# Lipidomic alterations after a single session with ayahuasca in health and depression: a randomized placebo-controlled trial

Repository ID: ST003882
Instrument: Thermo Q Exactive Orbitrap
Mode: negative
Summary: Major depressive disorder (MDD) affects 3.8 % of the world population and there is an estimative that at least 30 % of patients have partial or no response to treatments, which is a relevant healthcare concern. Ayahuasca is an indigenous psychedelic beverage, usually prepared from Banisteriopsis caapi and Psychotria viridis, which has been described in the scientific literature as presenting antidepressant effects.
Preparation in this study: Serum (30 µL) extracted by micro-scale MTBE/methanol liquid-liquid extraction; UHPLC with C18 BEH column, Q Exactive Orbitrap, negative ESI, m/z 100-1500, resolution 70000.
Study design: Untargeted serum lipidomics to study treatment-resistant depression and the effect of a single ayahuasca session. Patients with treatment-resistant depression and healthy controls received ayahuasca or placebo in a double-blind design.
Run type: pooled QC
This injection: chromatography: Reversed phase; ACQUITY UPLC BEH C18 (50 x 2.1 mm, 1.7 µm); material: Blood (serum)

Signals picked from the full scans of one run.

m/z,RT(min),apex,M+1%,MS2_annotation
543.321,10.49,6.6e5,-,
293.891,10.49,6.3e5,-,
603.251,10.49,5.0e5,-,
441.263,10.50,1.7e7,28,
236.992,10.50,3.3e6,15,
657.371,10.50,1.8e6,-,
543.285,10.50,1.3e6,42,
270.926,10.50,1.1e6,-,
597.350,10.50,7.9e5,-,
687.310,10.50,7.7e5,-,
174.955,10.50,6.9e5,-,
561.287,10.50,6.4e5,-,
490.873,10.50,5.1e5,-,
476.984,10.50,5.1e5,-,
537.347,10.52,1.2e8,41,
513.302,10.52,1.1e7,38,
223.020,10.52,3.4e6,9,
400.998,10.52,8.2e5,34,
210.932,10.52,7.9e5,-,
453.289,10.52,7.2e5,-,
292.946,10.52,6.6e5,-,
232.925,10.53,6.2e6,-,
477.326,10.53,4.1e6,30,
542.319,10.53,2.0e6,-,
208.935,10.53,1.9e6,-,
330.893,10.53,8.0e5,-,
143.021,10.53,7.4e5,-,
547.312,10.53,6.9e5,-,
234.921,10.53,6.9e5,-,
448.997,10.53,4.9e5,-,
127.001,10.54,2.8e6,-,
374.894,10.54,1.6e6,-,
284.991,10.54,1.3e6,-,
286.912,10.54,1.2e6,-,
658.373,10.54,9.6e5,52,
412.895,10.54,7.7e5,-,
141.023,10.54,5.7e5,-,
749.330,10.54,5.6e5,-,
142.020,10.55,3.0e6,-,
366.993,10.55,9.4e5,-,
535.386,10.55,4.9e5,-,
414.887,10.56,9.3e5,-,
521.237,10.56,6.4e5,44,
483.263,10.57,5.1e5,-,
572.876,10.57,4.9e5,-,
254.961,10.59,1.7e6,-,
418.913,10.59,6.6e5,-,
217.014,10.59,5.8e5,-,
314.928,10.60,2.1e6,-,
232.979,10.60,8.6e5,-,
358.946,10.60,6.8e5,-,
218.999,10.60,6.2e5,-,
474.854,10.60,5.6e5,-,
673.348,10.61,8.0e5,-,
551.363,10.61,5.5e5,-,
443.260,10.62,6.4e6,-,
352.929,10.62,2.5e6,11,
593.277,10.62,1.2e6,-,
666.318,10.62,9.7e5,-,
187.010,10.62,7.2e5,-,
370.869,10.62,6.9e5,-,
520.242,10.62,5.0e5,-,
565.378,10.63,2.4e6,-,
318.995,10.63,9.9e5,-,
568.353,10.63,4.7e5,-,
389.309,10.64,5.5e6,27,
274.972,10.64,1.6e6,-,
396.931,10.64,1.1e6,-,
375.996,10.64,6.7e5,-,
238.990,10.64,5.0e5,-,
299.006,10.66,1.3e7,10,
605.480,10.66,2.7e6,39,
747.331,10.66,1.3e6,-,
451.452,10.66,7.6e5,-,
868.608,10.66,6.3e5,-,
725.284,10.66,5.8e5,-,
574.965,10.66,5.1e5,-,
690.338,10.67,3.4e6,54,
581.435,10.67,5.3e5,-,
687.364,10.68,9.0e6,57,
627.342,10.68,3.3e6,58,
215.005,10.68,2.5e6,-,
741.336,10.68,1.3e6,49,
382.013,10.68,6.7e5,-,
352.948,10.68,6.0e5,-,
663.320,10.69,3.3e6,54,
456.995,10.69,1.8e6,-,
434.932,10.69,9.8e5,-,
723.286,10.69,7.3e5,58,
748.332,10.70,9.7e5,-,
566.380,10.70,9.6e5,38,
818.592,10.70,6.2e5,-,
394.979,10.70,5.2e5,-,
633.619,10.72,1.4e6,43,
465.468,10.72,6.7e5,-,
611.365,10.72,5.1e5,-,
538.999,10.73,7.9e5,-,
220.996,10.74,2.1e6,-,
395.389,10.74,8.8e5,-,
837.326,10.75,6.0e5,-,
873.303,10.75,5.2e5,-,
705.676,10.75,5.0e5,-,
374.992,10.77,4.6e6,-,
299.081,10.77,1.8e6,-,
838.327,10.77,5.5e5,-,
141.011,10.77,4.7e5,-,
336.964,10.80,6.7e5,-,
493.499,10.86,8.5e5,-,
239.060,10.86,6.6e5,-,
409.405,10.87,6.7e5,-,
219.007,10.88,1.1e6,-,
679.552,10.88,5.7e5,-,
356.975,10.88,4.9e5,-,
141.011,10.88,4.8e5,-,
305.023,10.92,2.6e6,12,
463.012,10.92,2.1e6,-,
675.666,10.92,1.5e6,45,
250.982,10.92,5.6e5,-,
609.386,10.93,1.1e6,-,
229.038,10.96,5.1e5,-,
655.552,10.97,5.0e5,-,
683.595,10.99,7.7e5,-,
651.605,11.00,1.5e6,36,C40H79N2O4-
507.514,11.00,9.3e5,-,
654.580,11.00,9.3e5,36,
423.421,11.00,7.6e5,-,
949.856,11.00,7.1e5,68,
627.560,11.00,5.6e5,-,
437.436,11.00,5.2e5,-,
381.009,11.01,5.3e6,-,
610.388,11.01,5.8e5,49,
351.221,11.02,5.0e5,-,
379.252,11.03,7.9e5,-,
717.714,11.05,1.0e6,67,
137.027,11.07,8.6e5,-,
216.994,11.07,4.8e5,-,
141.023,11.08,4.8e5,-,
124.991,11.09,5.8e6,-,
535.546,11.11,7.4e5,-,
389.273,11.12,1.5e6,24,
749.553,11.12,7.4e5,57,
773.598,11.12,7.4e5,50,
549.562,11.13,9.4e5,40,
908.565,11.13,8.7e5,-,
875.572,11.13,4.9e5,-,
829.546,11.15,4.9e6,-,
136.991,11.15,1.0e6,-,
935.594,11.15,9.9e5,-,
701.594,11.15,5.3e5,-,
832.546,11.17,1.7e6,-,
907.562,11.17,1.2e6,-,
1003.553,11.17,4.9e5,88,
793.567,11.18,1.7e6,76,
979.560,11.18,6.1e5,-,
913.557,11.18,6.0e5,-,
830.548,11.20,3.5e6,-,
577.593,11.20,9.8e5,58,
759.760,11.20,7.5e5,-,
833.545,11.20,7.2e5,-,
1039.529,11.20,6.1e5,98,
853.591,11.21,1.2e7,67,
856.561,11.21,3.8e6,66,
831.545,11.21,3.5e6,-,
936.596,11.21,7.3e5,-,
1041.529,11.21,6.8e5,-,
981.561,11.21,5.7e5,-,
839.575,11.21,4.8e5,-,
763.599,11.22,6.8e5,-,
137.027,11.24,8.2e5,-,
867.607,11.24,6.3e5,-,
592.612,11.24,5.2e5,-,
980.563,11.24,4.8e5,-,
467.313,11.25,1.1e6,-,
387.026,11.26,1.3e6,-,
895.637,11.26,9.5e5,-,
801.807,11.26,6.3e5,60,
591.608,11.27,7.9e5,-,
545.015,11.27,7.2e5,-,
217.014,11.27,5.0e5,-,
199.046,11.29,5.6e5,-,
778.588,11.30,1.9e7,58,
197.049,11.30,1.2e7,-,
751.569,11.30,1.1e7,56,
925.630,11.30,5.6e6,70,
901.586,11.30,2.1e6,84,
928.599,11.30,1.8e6,-,
985.597,11.30,1.0e6,78,
930.606,11.30,9.0e5,45,
841.590,11.30,8.1e5,57,
896.640,11.30,6.2e5,-,
871.592,11.30,4.9e5,58,
761.598,11.31,2.1e6,72,
857.615,11.31,1.0e6,-,
799.553,11.31,6.3e5,63,
831.587,11.31,5.8e5,-,
849.631,11.31,5.5e5,64,
362.982,11.31,5.1e5,-,
775.613,11.32,7.2e7,62,
865.607,11.32,1.3e6,63,
979.603,11.32,6.6e5,94,
